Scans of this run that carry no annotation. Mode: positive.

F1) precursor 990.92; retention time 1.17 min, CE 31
BEGIN PEAKS
#1 mz=324.89; i=452
#2 mz=325.96; i=54
#3 mz=486.70; i=138
#4 mz=504.14; i=84
#5 mz=635.13; i=229
#6 mz=648.91; i=408
#7 mz=709.00; i=90
#8 mz=810.57; i=999
#9 mz=811.20; i=125
#10 mz=812.39; i=447
#11 mz=825.63; i=257
#12 mz=829.04; i=148
#13 mz=857.22; i=235
#14 mz=864.50; i=174
#15 mz=972.85; i=410
END PEAKS

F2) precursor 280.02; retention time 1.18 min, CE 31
BEGIN PEAKS
#1 mz=221.23; i=46
#2 mz=234.18; i=10
#3 mz=262.07; i=999
END PEAKS

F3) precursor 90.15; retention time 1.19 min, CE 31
BEGIN PEAKS
#1 mz=57.10; i=25
#2 mz=60.77; i=97
#3 mz=61.89; i=608
#4 mz=72.06; i=999
#5 mz=72.86; i=27
#6 mz=90.38; i=13
END PEAKS

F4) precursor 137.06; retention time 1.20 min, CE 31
BEGIN PEAKS
#1 mz=55.27; i=13
#2 mz=57.19; i=29
#3 mz=72.27; i=44
#4 mz=81.21; i=310
#5 mz=90.10; i=72
#6 mz=91.21; i=59
#7 mz=93.11; i=65
#8 mz=94.14; i=43
#9 mz=95.05; i=322
#10 mz=99.12; i=8
#11 mz=100.17; i=231
#12 mz=101.19; i=119
#13 mz=107.15; i=17
#14 mz=108.30; i=44
#15 mz=109.24; i=123
#16 mz=110.19; i=52
#17 mz=118.96; i=571
#18 mz=120.12; i=11
#19 mz=121.07; i=49
#20 mz=137.14; i=999
END PEAKS

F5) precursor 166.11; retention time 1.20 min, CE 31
BEGIN PEAKS
#1 mz=120.15; i=34
#2 mz=123.01; i=34
#3 mz=124.05; i=60
#4 mz=131.16; i=12
#5 mz=133.05; i=13
#6 mz=137.19; i=18
#7 mz=138.14; i=28
#8 mz=147.07; i=27
#9 mz=148.93; i=999
#10 mz=150.12; i=16
#11 mz=166.15; i=29
END PEAKS

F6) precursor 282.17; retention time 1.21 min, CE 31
BEGIN PEAKS
#1 mz=150.09; i=999
#2 mz=151.11; i=17
#3 mz=263.14; i=23
END PEAKS

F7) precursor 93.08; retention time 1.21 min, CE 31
BEGIN PEAKS
#1 mz=57.17; i=113
#2 mz=75.10; i=999
END PEAKS

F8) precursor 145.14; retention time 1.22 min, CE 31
BEGIN PEAKS
#1 mz=84.21; i=44
#2 mz=85.12; i=999
#3 mz=86.11; i=61
#4 mz=99.16; i=37
#5 mz=103.20; i=47
#6 mz=126.15; i=11
#7 mz=127.09; i=482
END PEAKS

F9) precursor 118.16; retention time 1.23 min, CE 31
BEGIN PEAKS
#1 mz=72.11; i=999
END PEAKS

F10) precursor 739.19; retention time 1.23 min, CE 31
BEGIN PEAKS
#1 mz=316.34; i=341
#2 mz=325.13; i=122
#3 mz=333.26; i=268
#4 mz=354.54; i=300
#5 mz=510.98; i=489
#6 mz=559.30; i=433
#7 mz=574.53; i=242
#8 mz=576.13; i=999
#9 mz=577.26; i=277
#10 mz=612.55; i=964
#11 mz=639.57; i=146
#12 mz=678.64; i=216
#13 mz=694.39; i=531
#14 mz=702.38; i=434
#15 mz=720.32; i=628
END PEAKS

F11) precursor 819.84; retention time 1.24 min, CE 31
BEGIN PEAKS
#1 mz=318.99; i=88
#2 mz=325.24; i=404
#3 mz=407.38; i=245
#4 mz=408.01; i=187
#5 mz=409.88; i=188
#6 mz=496.11; i=86
#7 mz=515.14; i=251
#8 mz=534.45; i=100
#9 mz=566.57; i=69
#10 mz=568.01; i=217
#11 mz=635.20; i=202
#12 mz=648.75; i=231
#13 mz=686.62; i=91
#14 mz=705.83; i=94
#15 mz=729.48; i=197
#16 mz=730.12; i=91
#17 mz=736.34; i=249
#18 mz=743.00; i=141
#19 mz=758.34; i=106
#20 mz=770.34; i=999
#21 mz=773.44; i=123
#22 mz=809.14; i=80
END PEAKS

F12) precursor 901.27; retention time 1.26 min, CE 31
BEGIN PEAKS
#1 mz=325.07; i=109
#2 mz=341.79; i=769
#3 mz=514.79; i=118
#4 mz=572.29; i=522
#5 mz=630.42; i=325
#6 mz=648.86; i=380
#7 mz=668.86; i=999
#8 mz=715.77; i=608
#9 mz=729.42; i=236
#10 mz=730.41; i=419
#11 mz=811.22; i=665
#12 mz=819.63; i=845
#13 mz=824.75; i=383
#14 mz=827.79; i=109
#15 mz=851.64; i=609
END PEAKS

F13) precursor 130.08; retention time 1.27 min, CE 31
BEGIN PEAKS
#1 mz=84.05; i=999
#2 mz=102.09; i=22
#3 mz=130.06; i=11
END PEAKS

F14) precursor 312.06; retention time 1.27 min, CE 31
BEGIN PEAKS
#1 mz=276.20; i=41
#2 mz=294.16; i=999
END PEAKS

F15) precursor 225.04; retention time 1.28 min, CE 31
BEGIN PEAKS
#1 mz=208.10; i=999
END PEAKS

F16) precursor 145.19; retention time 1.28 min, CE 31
BEGIN PEAKS
#1 mz=85.12; i=999
#2 mz=86.10; i=56
#3 mz=99.16; i=28
#4 mz=103.19; i=52
#5 mz=127.06; i=486
END PEAKS

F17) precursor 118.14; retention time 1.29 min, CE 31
BEGIN PEAKS
#1 mz=72.10; i=999
#2 mz=100.09; i=29
END PEAKS

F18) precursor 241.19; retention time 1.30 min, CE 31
BEGIN PEAKS
#1 mz=70.16; i=18
#2 mz=84.10; i=223
#3 mz=85.20; i=21
#4 mz=98.11; i=37
#5 mz=100.25; i=13
#6 mz=126.21; i=26
#7 mz=128.11; i=319
#8 mz=129.23; i=21
#9 mz=144.10; i=177
#10 mz=145.13; i=12
#11 mz=152.17; i=17
#12 mz=158.20; i=20
#13 mz=168.15; i=44
#14 mz=174.05; i=18
#15 mz=196.10; i=999
#16 mz=197.15; i=119
#17 mz=213.09; i=65
#18 mz=214.15; i=11
#19 mz=222.09; i=31
#20 mz=223.13; i=60
#21 mz=224.16; i=40
#22 mz=241.21; i=64
END PEAKS

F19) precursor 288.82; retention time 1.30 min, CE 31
BEGIN PEAKS
#1 mz=152.19; i=19
#2 mz=156.14; i=19
#3 mz=199.15; i=23
#4 mz=223.11; i=999
#5 mz=224.22; i=94
#6 mz=270.23; i=12
#7 mz=271.20; i=13
END PEAKS

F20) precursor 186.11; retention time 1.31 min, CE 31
BEGIN PEAKS
#1 mz=139.10; i=13
#2 mz=140.16; i=249
#3 mz=168.37; i=99
#4 mz=169.08; i=999
#5 mz=170.17; i=15
END PEAKS

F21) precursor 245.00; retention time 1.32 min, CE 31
BEGIN PEAKS
#1 mz=113.14; i=999
END PEAKS

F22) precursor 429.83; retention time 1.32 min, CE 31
BEGIN PEAKS
#1 mz=137.21; i=54
#2 mz=140.29; i=86
#3 mz=162.05; i=124
#4 mz=169.18; i=160
#5 mz=186.06; i=885
#6 mz=245.27; i=32
#7 mz=294.14; i=105
#8 mz=297.16; i=41
#9 mz=319.04; i=29
#10 mz=326.33; i=38
#11 mz=328.72; i=30
#12 mz=341.14; i=999
#13 mz=342.14; i=107
#14 mz=353.11; i=283
#15 mz=354.32; i=35
#16 mz=370.24; i=55
#17 mz=371.24; i=46
#18 mz=381.55; i=57
#19 mz=402.42; i=29
#20 mz=410.84; i=41
#21 mz=412.13; i=96
#22 mz=413.14; i=157
END PEAKS

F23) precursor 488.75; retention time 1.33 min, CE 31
BEGIN PEAKS
#1 mz=147.11; i=13
#2 mz=164.09; i=999
#3 mz=165.05; i=57
#4 mz=245.05; i=491
#5 mz=325.52; i=24
#6 mz=326.13; i=342
#7 mz=327.16; i=23
#8 mz=354.23; i=20
#9 mz=355.45; i=16
#10 mz=356.26; i=22
#11 mz=357.41; i=13
#12 mz=360.25; i=14
#13 mz=385.12; i=12
#14 mz=398.31; i=22
#15 mz=403.34; i=14
#16 mz=443.07; i=13
#17 mz=444.33; i=24
#18 mz=452.05; i=15
#19 mz=459.53; i=31
#20 mz=469.80; i=119
#21 mz=471.27; i=62
#22 mz=478.69; i=17
END PEAKS

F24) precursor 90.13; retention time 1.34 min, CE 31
BEGIN PEAKS
#1 mz=57.09; i=32
#2 mz=60.03; i=15
#3 mz=61.24; i=196
#4 mz=61.99; i=507
#5 mz=72.13; i=999
#6 mz=73.23; i=42
#7 mz=90.13; i=38
END PEAKS

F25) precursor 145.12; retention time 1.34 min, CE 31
BEGIN PEAKS
#1 mz=85.15; i=999
#2 mz=86.20; i=60
#3 mz=99.16; i=24
#4 mz=103.10; i=45
#5 mz=127.06; i=430
END PEAKS

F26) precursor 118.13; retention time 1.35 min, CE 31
BEGIN PEAKS
#1 mz=58.09; i=26
#2 mz=72.15; i=999
#3 mz=76.16; i=34
#4 mz=100.11; i=894
#5 mz=101.09; i=13
END PEAKS

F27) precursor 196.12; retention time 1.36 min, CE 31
BEGIN PEAKS
#1 mz=150.06; i=19
#2 mz=164.00; i=35
#3 mz=178.03; i=999
#4 mz=179.09; i=66
#5 mz=196.06; i=275
END PEAKS

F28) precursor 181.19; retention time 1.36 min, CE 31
BEGIN PEAKS
#1 mz=110.14; i=12
#2 mz=123.23; i=19
#3 mz=132.52; i=29
#4 mz=133.17; i=207
#5 mz=134.14; i=412
#6 mz=135.10; i=178
#7 mz=136.13; i=44
#8 mz=138.11; i=514
#9 mz=139.14; i=43
#10 mz=149.01; i=100
#11 mz=152.12; i=48
#12 mz=153.10; i=50
#13 mz=154.14; i=13
#14 mz=158.12; i=999
#15 mz=158.72; i=189
#16 mz=162.03; i=240
#17 mz=163.08; i=137
#18 mz=164.08; i=434
#19 mz=165.05; i=51
#20 mz=172.39; i=13
#21 mz=181.11; i=43
END PEAKS

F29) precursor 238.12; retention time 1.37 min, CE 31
BEGIN PEAKS
#1 mz=178.19; i=48
#2 mz=192.12; i=79
#3 mz=193.43; i=20
#4 mz=194.11; i=237
#5 mz=195.20; i=22
#6 mz=202.08; i=23
#7 mz=220.10; i=999
#8 mz=221.11; i=89
END PEAKS

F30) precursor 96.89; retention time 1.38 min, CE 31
BEGIN PEAKS
#1 mz=55.15; i=122
#2 mz=69.22; i=999
#3 mz=70.01; i=78
#4 mz=79.21; i=779
#5 mz=80.16; i=380
#6 mz=82.43; i=110
END PEAKS

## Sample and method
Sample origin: Rattus norvegicus
Acquired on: Thermo Q Exactive Orbitrap
Study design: Study of cerebral metabolite pools in rat brain after acute cocaine injection and after withdrawal following repeated cocaine, compared with controls.
Sample: method: positive mode, reversed phase C18-PFP; material: brain tissue; chromatography: Reversed phase; ACE Excel 2 C18-PFP (100 x 2.1mm, 2um)
Study: Cocaine administration and withdrawal
